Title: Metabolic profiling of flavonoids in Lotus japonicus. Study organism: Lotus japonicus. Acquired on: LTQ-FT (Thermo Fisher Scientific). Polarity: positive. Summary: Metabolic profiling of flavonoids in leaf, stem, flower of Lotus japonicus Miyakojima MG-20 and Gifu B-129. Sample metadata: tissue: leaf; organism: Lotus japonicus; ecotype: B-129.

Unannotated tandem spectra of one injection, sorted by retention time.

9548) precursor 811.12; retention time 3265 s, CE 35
mz,intensity
308.29,22
437.98,42
666.09,103
671.47,23
680.11,447
681.06,102
722.39,50
723.06,76
727.69,34
736.60,999
737.51,182
788.12,169
789.07,32
793.14,64
793.93,31
801.48,20
802.08,30

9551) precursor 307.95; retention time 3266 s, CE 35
mz,intensity
175.11,86
180.08,31
202.01,323
203.12,32
208.10,75
209.07,118
238.09,34
244.03,999
245.17,221
246.30,29
265.31,61
265.96,567
266.98,135
280.00,958
280.99,103

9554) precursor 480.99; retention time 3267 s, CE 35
mz,intensity
438.06,523
439.20,164
440.02,999
441.01,139
455.55,78
456.63,26
457.53,149
458.66,21

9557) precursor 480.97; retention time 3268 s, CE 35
mz,intensity
437.92,78
439.24,241
440.01,999
440.99,185
455.78,21
456.78,51
457.54,153
458.54,32

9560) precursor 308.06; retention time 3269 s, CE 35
mz,intensity
175.04,69
180.07,53
202.05,304
203.16,56
203.96,24
208.07,77
209.09,194
216.12,30
223.09,42
238.08,38
239.88,31
244.05,924
245.05,300
246.01,42
265.91,731
266.84,170
267.96,41
279.96,999
281.13,106
282.13,53

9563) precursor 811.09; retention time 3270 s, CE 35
mz,intensity
308.23,25
437.99,64
456.05,28
666.13,100
680.05,434
681.08,102
682.45,24
722.32,47
723.07,74
727.73,31
736.60,999
737.60,159
787.84,75
788.50,111
789.34,20
793.19,68
794.09,28
801.66,67

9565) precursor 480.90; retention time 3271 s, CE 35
mz,intensity
438.11,741
439.38,229
440.10,999
440.99,64
454.86,22
455.68,94
456.73,34
457.53,146

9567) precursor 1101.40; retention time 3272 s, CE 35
mz,intensity
339.21,47
485.31,133
486.29,97
504.23,35
514.21,42
536.26,25
607.33,98
632.38,49
647.33,205
648.37,42
665.27,999
666.38,102
745.43,38
834.40,47
859.30,54
891.53,70
892.34,120
988.40,30
1043.39,392
1044.48,28
1083.54,246
1084.73,66

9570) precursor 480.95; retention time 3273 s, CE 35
mz,intensity
438.08,32
439.07,115
440.03,999
441.02,170
457.49,164

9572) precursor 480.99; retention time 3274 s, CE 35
mz,intensity
437.98,28
439.19,166
440.01,999
441.07,174
456.56,38
457.57,143

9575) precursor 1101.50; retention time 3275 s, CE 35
mz,intensity
339.34,45
485.33,121
486.28,90
504.31,38
536.28,34
598.34,27
607.27,105
632.38,51
647.30,219
648.31,56
665.32,999
666.35,202
745.38,39
834.38,41
859.29,43
891.53,67
892.40,130
988.42,29
1043.41,364
1044.40,36
1083.62,246
1084.61,103

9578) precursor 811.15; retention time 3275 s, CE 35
mz,intensity
308.16,45
438.08,166
532.01,40
555.37,30
665.78,196
666.57,60
667.65,34
671.26,56
680.15,784
681.08,99
722.72,259
727.63,92
728.29,55
736.36,736
737.07,999
738.21,105
788.04,311
788.86,90
789.56,55
793.39,111
794.59,57
801.77,151

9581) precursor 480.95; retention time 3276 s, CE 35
mz,intensity
437.98,27
439.23,255
439.96,999
441.05,164
456.76,82
457.51,165
458.60,27

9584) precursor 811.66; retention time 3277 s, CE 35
mz,intensity
308.32,23
437.99,81
439.31,20
456.22,22
665.80,56
666.57,32
680.06,436
681.02,95
722.37,47
723.15,81
727.78,26
728.63,24
736.61,999
737.57,208
788.15,177
789.09,45
792.93,40
793.72,58
801.51,48
802.19,114

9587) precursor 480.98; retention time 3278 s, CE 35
mz,intensity
437.99,281
439.20,160
440.01,999
441.00,156
455.61,40
456.70,40
457.53,142

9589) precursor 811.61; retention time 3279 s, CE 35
mz,intensity
308.24,25
438.11,68
665.77,55
666.53,34
680.01,345
681.06,99
722.61,91
723.57,39
727.66,20
736.61,999
737.52,193
788.11,190
789.04,34
793.27,82
794.31,23
801.80,122
802.54,26

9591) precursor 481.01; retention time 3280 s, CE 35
mz,intensity
438.05,26
439.15,145
440.04,999
441.06,186
457.33,207

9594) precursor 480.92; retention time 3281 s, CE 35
mz,intensity
438.01,103
439.16,157
440.00,999
441.01,157
456.94,59
457.67,127
458.82,28

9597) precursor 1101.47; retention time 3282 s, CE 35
mz,intensity
339.32,47
485.26,121
486.22,87
504.33,34
536.07,37
607.30,95
632.29,40
647.30,219
648.33,49
665.24,999
666.24,187
745.30,31
834.32,44
859.33,37
891.50,64
892.38,116
970.47,30
988.37,30
1043.37,354
1044.39,32
1083.56,230
1084.56,86

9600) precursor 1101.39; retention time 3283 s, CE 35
mz,intensity
339.27,35
391.35,33
485.34,125
486.32,95
504.28,33
514.24,29
598.34,26
607.35,93
632.19,39
647.36,197
648.36,57
665.31,999
666.26,150
745.31,43
834.33,42
859.34,47
891.42,41
892.34,139
988.43,26
1043.42,379
1083.55,238
1084.55,87

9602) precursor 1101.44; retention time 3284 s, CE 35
mz,intensity
339.20,57
485.45,116
486.37,42
607.23,138
608.15,41
632.39,42
647.25,222
648.27,71
665.28,999
666.23,301
745.43,49
834.30,57
891.51,60
892.40,138
893.30,29
970.32,37
988.23,31
1043.36,407
1044.37,217
1073.57,31
1083.47,223
1084.50,73

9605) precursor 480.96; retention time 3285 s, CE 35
mz,intensity
438.00,446
439.24,205
440.00,999
441.02,163
455.60,73
456.90,68
457.62,115
458.68,29

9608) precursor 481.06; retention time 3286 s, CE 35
mz,intensity
438.17,346
439.43,246
440.09,999
440.98,122
455.64,51
456.64,29
457.50,147

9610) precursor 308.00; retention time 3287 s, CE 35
mz,intensity
175.03,94
180.17,40
202.00,283
203.04,24
207.99,61
209.15,107
216.10,30
238.02,34
244.05,992
245.07,262
265.90,715
266.97,168
267.94,39
279.99,999
281.02,134
284.85,28

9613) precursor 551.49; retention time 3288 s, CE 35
mz,intensity
183.20,26
185.03,59
210.21,146
211.12,97
243.07,57
324.21,999
325.31,202
389.80,92
412.25,47
438.22,315
439.25,36
470.28,33
485.70,67
486.47,35
494.82,218
495.44,188
499.93,48
536.17,40
537.34,26
542.30,78
542.96,35

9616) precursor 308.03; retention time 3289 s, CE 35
mz,intensity
174.95,97
180.06,37
201.96,333
203.10,25
208.01,85
209.06,138
216.14,27
223.02,25
237.95,46
244.05,999
245.13,232
265.92,647
266.90,124
279.99,913
281.09,100

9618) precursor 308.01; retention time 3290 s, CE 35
mz,intensity
175.05,78
179.93,40
202.02,298
202.99,23
208.13,77
209.07,131
216.12,24
223.03,28
238.05,40
244.02,999
245.04,209
246.23,22
265.91,620
266.88,142
280.03,866
281.01,123

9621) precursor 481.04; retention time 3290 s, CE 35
mz,intensity
439.19,177
440.04,999
441.10,210
456.79,60
457.51,160
458.62,38

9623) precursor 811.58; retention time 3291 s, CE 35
mz,intensity
308.37,32
437.91,60
455.99,31
666.07,94
680.04,407
681.03,118
722.64,139
723.68,22
727.71,33
728.59,20
736.59,999
737.52,219
788.16,157
789.11,60
793.23,77
794.07,57
801.87,149

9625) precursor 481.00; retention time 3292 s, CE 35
mz,intensity
438.00,33
438.99,121
440.00,999
440.96,142
456.44,34
457.53,135
458.65,21
